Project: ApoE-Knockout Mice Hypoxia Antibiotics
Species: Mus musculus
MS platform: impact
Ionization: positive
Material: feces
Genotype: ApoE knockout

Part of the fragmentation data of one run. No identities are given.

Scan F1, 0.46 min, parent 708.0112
708.013	28
705.977	100
691.992	14
691.004	16
690.002	26
688.978	12
686.009	17
685.969	12
637.973	16
622.030	18
603.021	17
602.022	83
582.017	62
562.010	13
539.997	21
493.979	13
415.976	11
398.957	11

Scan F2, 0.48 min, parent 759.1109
756.959	3
636.191	3
624.045	3
623.032	19
622.402	3
622.028	100
540.005	7
478.002	4
475.997	4
411.730	3
329.955	3
141.109	3
139.094	4
138.095	9
122.069	8
121.066	40
121.042	4
103.054	4

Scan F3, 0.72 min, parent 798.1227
717.172	3
622.028	16
584.766	4
579.505	3
478.961	3
478.492	3
399.168	3
370.170	3
369.155	4
367.439	3
332.078	3
318.098	3
260.114	3
177.103	11
161.080	12
160.076	100
160.014	3
159.064	3

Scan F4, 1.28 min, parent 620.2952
558.017	34
541.008	7
540.006	100
477.989	38
475.993	26
455.987	19
415.974	13
413.978	16
393.971	23
373.966	6
353.955	5
351.961	8
331.955	14
311.949	5
309.950	5
289.945	9
287.950	5
204.974	5

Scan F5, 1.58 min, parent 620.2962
558.015	33
541.008	6
540.005	100
477.989	43
475.993	22
457.984	6
455.988	19
415.972	17
413.977	15
393.970	25
373.964	8
353.955	5
351.960	8
331.954	12
329.959	5
290.926	6
289.945	7
125.992	5

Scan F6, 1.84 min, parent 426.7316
356.190	25
282.182	19
253.126	19
249.168	19
249.117	21
239.116	23
228.136	32
223.155	26
201.090	18
169.134	20
169.096	48
167.096	29
157.138	25
147.115	19
141.105	61
136.084	27
120.081	24
110.071	100

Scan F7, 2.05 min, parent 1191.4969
1111.540	7
1032.589	7
1031.585	11
1014.581	6
1013.573	10
516.298	13
514.283	9
499.289	17
498.288	58
482.277	6
481.281	22
480.277	64
478.262	17
464.268	7
463.270	29
462.267	100
460.252	6
337.252	10

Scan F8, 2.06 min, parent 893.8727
516.297	4
514.280	4
499.290	8
498.287	25
496.272	3
482.279	4
481.280	13
480.276	42
479.264	3
478.261	12
464.267	8
463.270	32
462.267	100
460.250	5
338.255	6
337.252	21
335.237	3
319.242	6

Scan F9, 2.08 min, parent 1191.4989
1111.542	10
1032.589	7
1031.585	12
1014.579	6
1013.579	10
517.297	5
516.296	12
499.290	16
498.288	60
482.276	6
481.280	21
480.277	69
478.260	5
464.267	7
463.269	27
462.267	100
338.256	5
337.252	9

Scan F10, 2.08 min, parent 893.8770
516.298	4
500.292	4
499.288	8
498.286	27
482.276	3
481.280	14
480.276	46
478.261	7
465.269	3
464.267	9
463.269	31
462.266	100
460.250	4
338.255	7
337.252	24
319.242	5
227.143	4
126.022	5

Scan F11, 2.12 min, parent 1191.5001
1111.545	7
1032.592	10
1031.584	12
1015.582	5
1014.580	7
1013.575	13
516.299	17
500.290	4
499.290	18
498.288	64
482.276	4
481.279	21
480.277	84
478.263	5
464.267	11
463.271	34
462.267	100
337.252	21

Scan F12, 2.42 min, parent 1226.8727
818.583	3
817.579	6
409.294	4
392.287	4
391.284	16
375.279	3
374.277	24
373.275	100
356.267	15
355.264	68
337.253	5

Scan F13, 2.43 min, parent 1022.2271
817.577	3
409.293	2
392.286	3
391.283	14
375.280	4
374.277	24
373.274	100
357.270	3
356.266	22
355.263	83
338.256	2
337.253	8
159.117	4

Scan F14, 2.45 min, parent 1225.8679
817.579	4
392.286	4
391.284	13
375.280	3
374.277	22
373.274	100
356.266	12
355.264	49
337.253	5

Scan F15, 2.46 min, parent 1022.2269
817.579	2
409.296	3
392.289	6
391.284	11
375.278	4
374.276	23
373.273	100
357.267	4
356.267	23
355.263	83
338.254	5
337.252	10
319.242	2
173.132	3
159.117	2
147.117	3

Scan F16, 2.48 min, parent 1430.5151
818.581	11
817.579	23
816.565	4
815.564	7
408.281	10
407.278	39
392.288	24
391.284	79
390.271	4
389.268	18
375.278	5
374.277	28
373.273	100
371.257	16
356.266	10
355.263	41
353.246	4
337.253	5

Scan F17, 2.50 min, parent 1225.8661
818.582	5
817.579	11
408.282	5
407.279	15
393.290	2
392.287	17
391.284	76
390.271	3
389.268	10
375.279	3
374.277	23
373.274	100
372.260	4
371.258	15
356.267	12
355.264	53
353.248	5
337.252	5

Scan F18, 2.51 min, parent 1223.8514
818.581	4
817.580	10
408.281	4
407.278	16
393.290	2
392.287	16
391.284	73
390.272	3
389.268	12
375.280	3
374.277	20
373.274	100
372.261	4
371.258	16
356.266	12
355.263	48
353.246	5
337.253	6

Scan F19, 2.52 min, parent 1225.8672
818.583	5
817.579	9
408.283	2
407.279	12
393.290	3
392.287	21
391.284	75
389.268	8
375.279	4
374.277	28
373.274	100
372.262	3
371.258	11
357.269	2
356.267	14
355.263	57
353.247	3
337.252	6

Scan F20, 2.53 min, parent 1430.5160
819.588	5
818.582	13
817.578	20
815.564	4
408.283	5
407.279	17
393.293	5
392.287	26
391.284	91
389.268	8
375.278	4
374.277	26
373.274	100
372.260	4
371.257	11
356.267	11
355.263	43
337.253	4

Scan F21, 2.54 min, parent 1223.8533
818.583	4
817.578	9
409.290	3
408.281	3
407.278	14
392.287	17
391.284	71
390.272	3
389.269	11
375.281	3
374.277	26
373.274	100
372.262	4
371.258	18
356.266	14
355.264	55
353.247	5
337.253	7

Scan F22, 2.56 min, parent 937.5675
431.316	7
416.322	14
415.319	47
414.307	37
413.305	100
399.321	5
398.316	10
397.308	37
396.297	8
395.293	20
391.282	7
389.267	7
374.277	9
373.274	24
371.257	4
356.269	5
355.263	21
353.249	10

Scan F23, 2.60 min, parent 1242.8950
819.587	3
818.584	9
817.581	20
799.572	4
431.277	4
427.325	7
426.322	27
392.288	2
391.285	8
375.281	3
374.278	21
373.275	100
356.267	2
355.264	8

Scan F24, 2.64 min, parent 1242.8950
819.587	3
818.583	11
817.580	20
800.575	2
799.570	4
431.277	7
427.325	10
426.321	39
424.306	2
392.288	2
391.285	11
375.281	3
374.278	22
373.275	100
356.266	4
355.264	15

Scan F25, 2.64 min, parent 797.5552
390.273	5
389.269	21
374.277	23
373.273	100
372.261	4
371.258	15
357.273	5
356.266	27
355.263	99
354.251	5
353.247	21
337.252	6
335.236	5
261.185	5
259.172	4
247.169	8
245.154	5
213.165	5

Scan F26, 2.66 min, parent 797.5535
390.272	9
389.268	26
374.276	20
373.273	87
372.260	5
371.257	20
357.274	5
356.266	22
355.263	100
354.251	6
353.247	20
337.251	9
335.237	6
261.187	6
247.171	7
207.139	5
161.133	5
159.117	5

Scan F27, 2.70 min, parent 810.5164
415.280	6
407.276	8
404.229	9
403.235	22
402.231	100
389.267	6
384.218	6
373.274	13
357.280	8
355.263	23
343.266	6
337.254	6
278.220	27
277.217	90
259.204	8
249.223	5
126.023	17
95.083	5

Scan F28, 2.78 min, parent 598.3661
470.264	2
305.182	2
304.173	6
303.170	12
182.109	3
181.106	20
180.103	100
124.076	4

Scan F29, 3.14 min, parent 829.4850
516.299	4
458.235	3
457.232	5
440.278	9
439.199	5
438.195	24
437.193	100
422.265	4
401.343	6
357.277	3
300.262	3
299.259	16
119.087	2

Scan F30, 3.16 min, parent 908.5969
518.315	6
517.307	25
516.304	100
495.327	3
494.322	8
458.236	12
457.232	37
357.279	2
184.074	9
146.981	2
104.107	22

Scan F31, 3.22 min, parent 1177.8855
786.593	7
785.591	15
767.579	2
376.293	4
375.290	22
359.285	3
358.283	38
357.280	100
339.269	7

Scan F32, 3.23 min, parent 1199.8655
809.578	2
808.574	9
807.571	15
434.296	7
433.292	23
417.288	3
416.285	25
415.282	100
414.270	3
413.265	10

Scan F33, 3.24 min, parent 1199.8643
809.580	2
808.575	8
807.572	15
434.296	7
433.293	25
417.286	4
416.285	27
415.282	100
414.270	5
413.265	16

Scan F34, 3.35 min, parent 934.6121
545.338	3
544.335	14
543.325	34
542.321	100
485.253	3
484.253	11
483.249	43
184.074	17
146.982	4
104.107	19
86.098	2

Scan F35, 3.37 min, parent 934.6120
545.340	4
544.331	13
543.325	39
542.321	100
542.173	2
526.323	2
484.250	14
483.248	47
337.273	3
184.074	12
146.983	7
104.107	25

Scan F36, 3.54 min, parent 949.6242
498.343	9
497.341	30
496.339	100
479.331	3
478.325	9
258.108	2
185.079	4
184.074	47
104.107	17

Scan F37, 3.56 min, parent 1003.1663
993.676	4
992.671	7
991.671	15
520.324	4
519.325	18
518.321	80
510.355	3
509.343	3
508.339	8
498.346	5
497.343	28
496.340	100
478.330	7
460.252	6
459.248	24
184.074	36
105.110	2
104.108	38

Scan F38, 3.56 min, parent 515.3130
478.329	4
460.251	11
459.248	100
415.221	3
314.277	4
313.274	24
240.101	2
216.979	2
184.074	3
164.994	3
146.982	24
104.107	36
86.097	3

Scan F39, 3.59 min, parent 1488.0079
994.680	2
993.678	9
992.673	25
991.672	46
599.438	3
510.355	2
498.346	4
497.344	25
496.341	100
478.330	4
184.075	9
104.107	8

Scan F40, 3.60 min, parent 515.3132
478.330	2
460.251	11
459.248	100
415.220	4
314.278	3
313.274	27
184.074	3
176.994	2
164.994	3
146.982	21
104.107	40
86.097	4

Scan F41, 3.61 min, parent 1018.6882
1018.690	6
523.357	11
522.355	32
520.330	2
519.324	7
518.320	7
498.345	3
497.342	14
496.340	48
478.330	3
460.252	2
459.250	3
185.077	5
184.075	100
104.107	11

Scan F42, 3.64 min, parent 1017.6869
1017.686	11
523.358	10
522.355	31
519.324	4
518.321	9
498.345	2
497.343	12
496.340	46
478.330	3
459.249	4
185.077	4
184.075	100
104.107	10

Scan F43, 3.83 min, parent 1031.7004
1031.700	32
544.335	21
533.339	6
532.337	9
524.369	11
523.358	29
522.355	100
519.322	6
512.360	6
511.357	28
510.356	92
504.348	9
492.344	10
485.266	9
459.251	6
185.078	6
184.074	60
104.107	52

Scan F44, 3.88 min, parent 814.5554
546.340	6
545.338	30
544.337	100
532.339	3
519.307	4
518.319	14
487.267	7
486.267	25
485.263	79
473.282	3
460.250	4
459.246	15
339.289	3
313.272	3
184.073	7
152.075	3
146.983	10
104.107	45

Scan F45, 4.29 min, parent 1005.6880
627.454	2
568.338	2
547.359	5
546.351	17
526.378	7
525.372	39
524.370	100
507.364	4
506.362	9
488.288	3
487.278	10
258.111	2
185.080	3
184.074	43
105.112	3
104.108	29
104.079	3

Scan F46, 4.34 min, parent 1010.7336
548.361	5
547.358	26
546.353	100
546.240	3
525.370	5
524.372	9
518.321	3
507.368	3
506.510	3
489.292	3
488.281	10
487.282	35
487.227	4
465.218	3
396.246	3
184.071	6
104.107	29
86.100	3

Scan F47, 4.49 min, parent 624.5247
622.028	61
558.014	3
540.005	8
477.988	4
475.992	3
455.987	2
393.971	3
325.260	2
324.258	23
323.256	100

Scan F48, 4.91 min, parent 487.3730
487.366	100
485.362	7
484.347	3
423.131	4
323.263	4
305.159	2
287.001	4
248.030	4
221.119	4
214.075	5
198.095	4
197.079	20
188.071	4
180.069	4
175.114	4
145.071	5
136.060	4
135.121	5

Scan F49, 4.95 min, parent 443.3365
443.333	100
441.413	5
283.264	11
261.126	5
234.148	5
205.125	8
179.072	6
177.993	5
173.136	9
173.002	5
171.139	5
165.092	13
165.061	11
151.153	6
151.068	6
149.098	15
142.956	7
137.100	5

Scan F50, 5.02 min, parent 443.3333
443.333	100
441.415	10
440.434	9
341.321	15
340.325	13
335.236	8
303.120	7
300.293	11
285.260	11
283.263	8
260.103	8
195.931	7
195.005	7
189.151	8
176.990	13
169.101	8
149.097	10
109.102	7

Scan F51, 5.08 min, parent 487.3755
487.371	100
469.362	14
445.275	4
421.301	5
420.284	5
347.191	7
324.247	5
293.968	6
276.982	5
197.087	6
154.979	6
108.043	8
95.085	7

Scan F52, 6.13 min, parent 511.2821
509.255	8
460.992	8
296.117	9
266.150	9
256.267	9
243.205	8
190.020	8
184.073	8
160.946	13
148.006	7
147.121	7
144.938	10
142.939	100
140.065	9
128.074	13

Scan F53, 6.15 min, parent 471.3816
471.379	100
469.439	7
468.432	8
451.350	7
403.257	7
369.356	6
369.309	7
368.351	16
329.325	5
328.322	9
312.289	6
311.299	9
255.140	8
239.203	9
218.147	9
133.080	11
108.086	6
96.060	7

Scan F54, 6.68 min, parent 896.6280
573.524	19
572.522	63
556.513	16
555.515	64
554.513	100
536.506	22
431.400	10
344.256	9
318.300	13
305.991	11
300.291	25
291.216	8
282.279	54
266.258	9
264.266	22
184.881	8
120.083	8
97.029	11

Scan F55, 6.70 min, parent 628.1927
371.100	18
360.024	15
359.029	27
357.070	18
356.070	33
355.068	97
303.020	15
301.063	19
300.060	18
299.062	100
297.083	15
286.012	14
285.010	54
268.986	13
225.045	51
224.065	25
223.063	71
167.058	36

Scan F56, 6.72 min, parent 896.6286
573.528	15
572.522	52
556.516	11
555.517	28
555.450	9
554.513	100
554.439	7
537.510	10
519.497	8
314.276	9
301.294	8
300.292	27
283.285	18
282.279	46
272.261	14
265.259	7
264.273	25
90.058	8

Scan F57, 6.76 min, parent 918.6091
918.611	100
783.578	4
782.549	9
599.495	5
229.147	7
125.043	6
115.073	5

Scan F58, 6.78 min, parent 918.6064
918.607	100
782.568	12
749.953	9
638.469	7
601.513	7
599.501	7
439.257	9
146.981	7

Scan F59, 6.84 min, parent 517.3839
517.388	100
515.366	10
459.233	5
375.337	6
265.157	8
258.170	6
229.015	7
218.155	18
202.119	7
176.151	7
135.111	8
96.043	10

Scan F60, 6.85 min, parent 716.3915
699.374	9
563.281	11
304.180	14
303.182	17
285.175	15
273.141	11
271.141	19
263.107	11
247.080	14
237.097	11
203.101	9
186.101	10
184.075	15
135.086	10
133.062	10
121.036	9
120.087	14
119.085	100
